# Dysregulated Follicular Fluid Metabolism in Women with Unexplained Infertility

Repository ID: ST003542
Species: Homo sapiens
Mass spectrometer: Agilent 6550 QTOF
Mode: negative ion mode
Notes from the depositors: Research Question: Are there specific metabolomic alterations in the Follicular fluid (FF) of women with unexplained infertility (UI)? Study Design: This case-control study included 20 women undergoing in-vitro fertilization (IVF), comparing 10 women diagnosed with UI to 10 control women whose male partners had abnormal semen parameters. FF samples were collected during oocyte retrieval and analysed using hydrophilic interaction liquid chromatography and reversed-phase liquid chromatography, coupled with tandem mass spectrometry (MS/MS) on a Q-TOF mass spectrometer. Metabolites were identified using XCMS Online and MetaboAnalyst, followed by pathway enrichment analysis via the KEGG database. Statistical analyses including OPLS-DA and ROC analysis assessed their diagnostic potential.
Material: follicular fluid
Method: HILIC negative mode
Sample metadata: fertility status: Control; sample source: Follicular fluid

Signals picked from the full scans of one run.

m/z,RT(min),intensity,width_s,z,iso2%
217.024,9.59,1.3e3,73,-,-
357.081,9.59,1.3e3,126,-,-
232.059,9.59,1.2e3,100,-,-
152.984,9.59,1.1e3,63,-,-
321.070,9.59,1.1e3,66,-,-
399.106,9.59,1.0e3,68,-,-
371.099,9.59,1.0e3,171,-,-
246.052,9.59,1.0e3,53,-,-
331.913,9.59,1.0e3,30,-,-
220.059,9.59,1.0e3,94,-,-
171.073,9.59,1.0e3,130,-,-
277.047,9.59,9.6e2,152,-,-
215.062,9.59,9.2e2,178,-,-
242.171,9.59,8.5e2,111,-,-
268.080,9.59,8.4e2,89,-,-
309.041,9.59,8.3e2,21,-,-
218.061,9.59,8.2e2,210,-,-
442.096,9.59,7.5e2,45,-,-
256.054,9.59,7.4e2,189,-,-
131.886,9.59,6.6e2,57,-,-
367.055,9.59,6.5e2,52,-,-
386.140,9.59,5.8e2,19,-,-
461.159,9.59,5.7e2,104,-,-
618.066,9.59,5.5e2,65,-,-
192.886,9.59,5.1e2,33,-,-
270.036,9.59,5.1e2,37,-,-
485.174,9.59,5.0e2,47,-,-
290.059,9.63,1.5e3,80,-,-
267.066,9.63,1.3e3,56,-,-
203.051,9.63,1.3e3,236,-,-
443.091,9.63,1.1e3,40,-,-
159.008,9.63,9.4e2,174,-,-
365.041,9.63,9.3e2,56,-,-
126.901,9.63,8.9e2,178,-,-
191.016,9.63,8.8e2,69,-,-
192.959,9.63,8.7e2,164,-,-
312.982,9.63,8.3e2,95,-,-
129.889,9.63,7.5e2,68,-,-
318.054,9.63,7.0e2,53,-,-
335.121,9.63,6.6e2,82,-,-
123.899,9.63,6.3e2,30,-,-
252.936,9.63,5.7e2,42,-,-
539.243,9.72,1.6e3,45,1,-
225.039,9.72,1.2e3,127,-,-
270.935,9.72,1.2e3,53,-,-
289.063,9.72,9.6e2,135,-,-
191.012,9.72,8.2e2,35,-,-
199.949,9.72,7.5e2,49,-,-
250.977,9.72,7.4e2,30,-,-
256.957,9.72,6.8e2,22,-,-
310.985,9.72,6.4e2,30,-,-
136.933,9.80,1.5e3,30,-,-
295.882,9.80,1.4e3,27,-,-
354.848,9.80,1.1e3,22,-,-
396.858,9.80,1.1e3,22,-,-
255.012,9.80,9.3e2,56,-,-
386.980,9.80,9.2e2,33,-,-
335.897,9.80,8.6e2,27,-,-
158.937,9.80,8.5e2,27,-,-
436.963,9.80,8.2e2,27,-,-
291.899,9.80,8.2e2,27,-,-
442.859,9.80,7.9e2,22,-,-
271.891,9.80,7.0e2,17,-,-
374.857,9.80,6.9e2,22,-,-
416.954,9.80,6.8e2,22,-,-
354.054,9.80,5.6e2,22,-,-
510.214,9.80,4.6e2,22,-,-
276.873,9.86,1.6e3,27,-,-
355.991,9.86,1.4e3,42,-,-
148.859,9.86,1.3e3,59,-,-
365.882,9.86,1.3e3,27,-,-
272.886,9.86,1.2e3,27,-,-
299.814,9.86,1.1e3,22,-,-
186.969,9.86,1.1e3,30,-,-
272.931,9.86,1.0e3,62,-,-
269.895,9.86,9.9e2,27,-,-
330.993,9.86,8.9e2,30,-,-
278.923,9.86,8.7e2,27,-,-
350.865,9.86,8.2e2,27,-,-
217.905,9.86,7.8e2,27,-,-
444.856,9.86,7.5e2,22,-,-
190.888,9.86,6.9e2,42,-,-
171.827,9.86,6.0e2,30,-,-
318.881,9.86,5.8e2,22,-,-
398.855,9.86,5.4e2,17,-,-
412.817,9.94,1.6e3,27,-,-
297.816,9.94,1.5e3,27,-,-
296.881,9.94,1.5e3,18,-,-
275.874,9.94,1.4e3,27,-,-
168.959,9.94,9.7e2,30,-,-
250.070,9.94,9.6e2,85,-,-
177.899,9.94,9.3e2,38,-,-
196.990,9.94,9.2e2,46,-,-
430.827,9.94,9.1e2,22,-,-
157.939,9.94,8.9e2,22,-,-
167.832,9.94,8.3e2,83,-,-
263.048,9.94,7.8e2,68,-,-
353.851,9.94,7.4e2,17,-,-
494.931,9.94,6.9e2,17,-,-
200.947,9.94,6.8e2,49,-,-
404.988,9.94,5.8e2,35,-,-
132.027,9.94,4.9e2,37,-,-
140.976,9.94,4.5e2,27,-,-
193.049,10.01,1.1e3,93,-,-
374.998,10.01,8.5e2,46,-,-
118.977,10.01,7.5e2,35,-,-
217.041,10.01,7.1e2,30,-,-
189.019,10.09,1.6e3,183,-,-
197.953,10.09,1.4e3,59,-,-
316.055,10.09,1.3e3,100,-,-
165.034,10.09,1.1e3,56,-,-
310.090,10.09,8.2e2,76,-,-
386.144,10.09,7.4e2,31,-,-
328.012,10.09,7.2e2,63,-,-
332.067,10.09,7.0e2,141,-,-
370.112,10.09,6.8e2,55,-,-
217.101,10.09,6.0e2,45,-,-
306.052,10.09,5.7e2,40,-,-
332.909,10.17,1.4e3,86,-,-
402.124,10.17,1.4e3,95,-,-
379.077,10.17,1.3e3,89,-,-
333.100,10.17,1.0e3,163,-,-
329.916,10.17,7.6e2,75,-,-
343.102,10.17,7.4e2,112,-,-
339.026,10.17,7.1e2,56,-,-
317.025,10.17,6.9e2,34,-,-
162.038,10.17,6.1e2,40,-,-
460.157,10.17,5.4e2,39,-,-
502.201,10.17,4.9e2,65,-,-
541.253,10.17,4.5e2,16,-,-
140.032,10.17,4.4e2,30,-,-
292.094,10.17,4.2e2,26,-,-
261.051,10.24,1.5e3,72,-,-
524.060,10.24,1.4e3,100,-,-
481.057,10.24,1.1e3,46,-,-
237.057,10.24,9.9e2,35,-,-
432.125,10.24,8.3e2,74,-,-
558.193,10.24,8.1e2,217,-,-
211.969,10.24,8.1e2,103,-,-
222.987,10.24,7.7e2,43,-,-
577.349,10.24,7.7e2,38,-,-
828.116,10.24,7.7e2,99,-,-
147.026,10.24,7.5e2,153,-,-
110.022,10.24,6.8e2,60,-,-
499.068,10.24,6.5e2,21,-,-
318.086,10.24,6.3e2,82,-,-
219.046,10.24,6.1e2,68,-,-
364.068,10.24,5.9e2,34,-,-
440.111,10.24,5.6e2,21,-,-
572.061,10.24,5.3e2,42,-,-
469.210,10.24,4.5e2,17,-,-
190.057,10.24,4.2e2,32,-,-
279.063,10.29,1.1e3,57,-,-
375.094,10.29,1.1e3,170,-,-
287.066,10.29,1.0e3,184,-,-
443.082,10.29,1.0e3,64,-,-
502.065,10.29,9.4e2,88,-,-
419.073,10.29,8.6e2,124,-,-
321.066,10.29,7.9e2,37,-,-
457.067,10.29,6.5e2,17,-,-
488.157,10.29,6.2e2,90,-,-
755.130,10.29,5.4e2,70,-,-
108.043,10.29,5.4e2,39,-,-
166.047,10.29,4.4e2,17,-,-
417.120,10.36,1.4e3,226,-,-
450.062,10.36,1.1e3,126,-,-
503.063,10.36,6.9e2,154,-,-
154.865,10.36,6.5e2,96,-,-
408.063,10.36,5.8e2,64,-,-
419.118,10.36,5.2e2,100,-,-
383.178,10.36,5.1e2,21,-,-
530.199,10.36,5.1e2,82,-,-
497.242,10.36,4.8e2,22,-,-
335.124,10.36,4.8e2,23,-,-
254.039,10.39,1.2e3,124,-,-
362.131,10.39,1.2e3,196,-,-
288.114,10.39,1.1e3,14,-,-
309.041,10.39,9.0e2,114,-,-
451.570,10.39,8.9e2,101,-,-
429.072,10.39,8.8e2,86,-,-
493.061,10.39,7.7e2,40,-,-
199.067,10.39,7.5e2,44,-,-
494.564,10.39,5.6e2,45,-,-
407.082,10.39,4.9e2,51,-,-
332.107,10.39,4.7e2,28,-,-
255.228,10.39,4.5e2,123,-,-
405.102,10.39,4.4e2,39,-,-
516.557,10.44,1.5e3,105,-,-
151.022,10.44,1.3e3,146,-,-
146.041,10.44,9.4e2,123,-,-
773.140,10.44,8.3e2,248,1,-
422.086,10.44,8.2e2,15,-,-
471.070,10.44,7.1e2,23,-,-
428.067,10.44,7.0e2,84,-,-
370.111,10.44,6.7e2,105,-,-
724.074,10.44,5.3e2,101,-,-
516.051,10.46,1.4e3,77,-,-
171.015,10.46,9.3e2,94,-,-
472.057,10.46,8.8e2,43,-,-
436.565,10.46,8.5e2,203,-,-
510.055,10.46,8.4e2,16,-,-
465.563,10.46,8.1e2,102,-,-
161.040,10.46,6.9e2,64,-,-
526.060,10.46,6.4e2,16,-,-
433.166,10.46,6.4e2,151,-,-
367.111,10.46,5.3e2,83,-,-
147.005,10.46,4.8e2,16,-,-
367.055,10.46,4.8e2,19,-,-
182.025,10.46,4.5e2,30,-,-
298.073,10.46,4.2e2,24,-,-
451.069,10.52,1.6e3,268,-,-
163.019,10.52,7.6e2,190,-,-
502.568,10.52,4.9e2,30,-,-
459.068,10.52,4.7e2,22,-,-
334.138,10.52,4.7e2,46,-,-
415.027,10.52,4.5e2,40,-,-
389.108,10.56,1.6e3,457,-,-
193.045,10.56,1.0e3,76,-,-
277.044,10.56,7.3e2,21,-,-
350.115,10.56,7.2e2,83,-,-
276.973,10.56,6.9e2,63,-,-
503.071,10.56,6.5e2,25,-,-
190.995,10.56,6.2e2,48,-,-
479.059,10.56,6.0e2,37,-,-
311.039,10.56,5.7e2,23,-,-
449.084,10.56,5.3e2,47,-,-
369.092,10.56,4.9e2,15,-,-
442.065,10.61,1.5e3,137,2,-
843.128,10.61,6.4e2,45,-,-
123.899,10.61,5.7e2,118,-,-
295.028,10.61,5.0e2,20,-,-
731.022,10.61,4.9e2,24,-,-
331.914,10.61,4.4e2,65,-,-
187.021,10.61,4.1e2,16,-,-
171.071,10.61,4.0e2,16,-,-
275.930,10.61,3.5e2,25,-,-
402.133,10.65,7.9e2,20,-,-
452.076,10.65,5.2e2,28,-,-
711.096,10.65,4.8e2,67,-,-
376.093,10.65,4.7e2,15,-,-
483.050,10.65,4.2e2,27,-,-
178.015,10.65,3.7e2,25,-,-
802.131,10.65,3.4e2,25,-,-
326.086,10.65,3.2e2,21,-,-
233.999,10.71,7.4e2,14,-,-
450.566,10.71,6.6e2,58,-,-
708.581,10.71,6.4e2,100,-,-
335.120,10.71,6.1e2,22,-,-
450.093,10.71,4.4e2,19,-,-
292.097,10.71,4.0e2,43,-,-
482.063,10.71,3.8e2,65,-,-
331.064,10.74,1.7e3,399,-,-
458.070,10.74,1.2e3,18,-,-
371.101,10.74,7.4e2,18,-,-
473.565,10.74,7.0e2,94,-,-
365.039,10.74,5.7e2,47,-,-
525.560,10.79,4.5e2,18,2,-
203.828,10.79,3.7e2,18,-,-
495.560,10.81,1.1e3,100,-,-
191.015,10.81,9.4e2,34,-,-
457.062,10.81,7.2e2,60,-,-
378.084,10.81,6.1e2,26,-,-
157.858,10.81,5.5e2,118,-,-
429.068,10.81,5.0e2,21,-,-
519.060,10.81,4.5e2,25,-,-
137.030,10.87,1.6e3,160,-,-
275.046,10.87,1.3e3,77,-,-
431.115,10.87,1.1e3,119,-,-
256.051,10.87,6.4e2,32,-,-
198.869,10.87,5.6e2,30,-,-
357.990,10.87,5.2e2,25,-,-
214.911,10.87,5.1e2,28,-,-
817.129,10.92,9.5e2,124,-,-
422.092,10.92,6.3e2,34,-,-
305.032,10.92,6.1e2,11,-,-
449.090,10.92,6.0e2,31,-,-
190.055,10.92,5.3e2,39,-,-
840.135,10.92,4.0e2,36,-,-
122.023,10.92,3.9e2,42,-,-
166.047,10.92,3.2e2,18,-,-
459.075,10.92,3.1e2,18,-,-
386.068,10.97,7.0e2,47,-,-
147.005,10.97,6.9e2,70,-,-
479.064,10.97,6.8e2,27,-,-
525.063,10.97,6.1e2,27,-,-
437.068,10.97,6.0e2,76,-,-
618.065,10.97,4.3e2,98,-,-
473.171,10.97,3.5e2,16,-,-
339.194,10.98,6.6e2,43,-,-
299.026,10.98,5.0e2,28,-,-
293.117,10.98,4.9e2,22,-,-
499.067,10.98,4.9e2,32,-,-
266.145,10.98,4.8e2,44,-,-
364.074,10.98,4.2e2,53,-,-
344.036,10.98,3.5e2,15,-,-
279.067,11.00,8.4e2,87,-,-
296.027,11.00,7.8e2,104,-,-
371.095,11.00,6.7e2,11,-,-
283.038,11.00,5.9e2,21,-,-
328.011,11.00,5.7e2,53,-,-
263.102,11.00,5.4e2,26,-,-
572.067,11.00,4.5e2,18,-,-
196.028,11.00,4.4e2,16,-,-
121.026,11.00,4.1e2,23,-,-
664.087,11.00,2.9e2,19,-,-
524.561,11.06,1.1e3,70,-,-
518.057,11.06,9.4e2,69,-,-
510.056,11.06,7.1e2,65,-,-
289.060,11.06,6.2e2,18,-,-
245.037,11.06,6.2e2,21,-,-
261.887,11.06,6.1e2,43,-,-
494.560,11.06,5.9e2,32,-,-
432.121,11.06,5.0e2,18,-,-
270.934,11.06,4.9e2,24,-,-
222.985,11.06,4.5e2,18,-,-
170.830,11.06,4.2e2,43,-,-
317.019,11.10,8.2e2,10,-,-
273.033,11.10,7.6e2,24,-,-
217.100,11.10,4.7e2,23,-,-
405.173,11.10,3.4e2,28,-,-
196.872,11.15,1.2e3,113,-,-
443.089,11.15,9.1e2,15,-,-
217.024,11.15,8.4e2,68,-,-
305.024,11.15,5.7e2,15,-,-
234.000,11.15,5.5e2,61,-,-
217.042,11.15,5.4e2,12,-,-
493.064,11.15,5.3e2,21,-,-
211.968,11.15,4.5e2,16,-,-
503.068,11.15,4.4e2,28,-,-
444.084,11.15,4.3e2,22,-,-
324.031,11.15,3.8e2,28,-,-
436.066,11.16,1.5e3,137,-,-
254.035,11.16,1.2e3,27,-,-
387.087,11.16,6.7e2,13,-,-
177.902,11.16,6.2e2,25,-,-
501.172,11.16,4.7e2,85,-,-
415.031,11.16,4.0e2,29,-,-
236.100,11.16,3.5e2,12,-,-
358.085,11.16,3.4e2,15,-,-
242.109,11.18,6.4e2,26,-,-
256.056,11.18,6.3e2,28,-,-
152.984,11.18,4.5e2,13,-,-
277.048,11.20,8.1e2,38,-,-
420.093,11.20,6.1e2,13,-,-
450.095,11.20,5.4e2,11,-,-
350.077,11.20,4.7e2,52,-,-
199.067,11.20,3.8e2,12,-,-
321.066,11.27,7.8e2,30,-,-
145.058,11.27,4.4e2,15,-,-
339.028,11.27,4.1e2,44,-,-
341.033,11.27,3.5e2,23,-,-
547.069,11.32,8.1e2,269,-,-
276.976,11.32,5.3e2,13,-,-
125.896,11.32,5.1e2,56,-,-
329.915,11.32,3.8e2,38,-,-
636.053,11.32,3.4e2,18,-,-
132.993,11.33,1.0e3,180,-,-
187.069,11.33,6.6e2,26,-,-
547.064,11.33,5.8e2,59,-,-
351.086,11.35,7.3e2,65,-,-
471.065,11.35,6.0e2,35,-,-
369.093,11.35,5.9e2,16,-,-
407.082,11.35,5.2e2,34,-,-
273.028,11.35,5.1e2,24,-,-
164.030,11.35,5.0e2,19,-,-
439.098,11.35,4.3e2,13,-,-
317.022,11.37,8.0e2,68,-,-
158.975,11.37,6.5e2,136,-,-
415.102,11.37,5.2e2,24,-,-
481.220,11.37,5.0e2,111,-,-
507.554,11.37,4.6e2,25,-,-
537.025,11.37,3.6e2,19,-,-
330.995,11.37,3.0e2,12,-,-
442.561,11.38,7.9e2,30,-,-
174.054,11.38,7.4e2,98,-,-
387.093,11.38,6.4e2,20,-,-
190.995,11.38,5.2e2,17,-,-
449.088,11.38,4.5e2,24,-,-
222.987,11.38,4.3e2,13,-,-
711.097,11.38,4.0e2,36,-,-
268.960,11.38,4.0e2,24,-,-
426.086,11.38,3.0e2,13,-,-
365.042,11.45,6.0e2,43,-,-
378.087,11.45,5.2e2,32,-,-
238.908,11.45,5.1e2,79,-,-
840.136,11.45,3.4e2,21,-,-
405.103,11.45,3.3e2,29,-,-
298.024,11.51,7.4e2,47,-,-
437.068,11.51,5.7e2,59,-,-
272.932,11.51,5.2e2,46,-,-
318.090,11.51,5.1e2,24,-,-
432.126,11.51,4.9e2,27,-,-
502.567,11.51,4.7e2,38,-,-
190.052,11.51,4.6e2,35,-,-
156.891,11.51,4.5e2,77,-,-
143.030,11.51,3.5e2,34,-,-
122.022,11.51,3.2e2,21,-,-
130.962,11.53,9.8e2,136,-,-
437.195,11.53,3.8e2,19,-,-
211.023,11.53,3.4e2,19,-,-
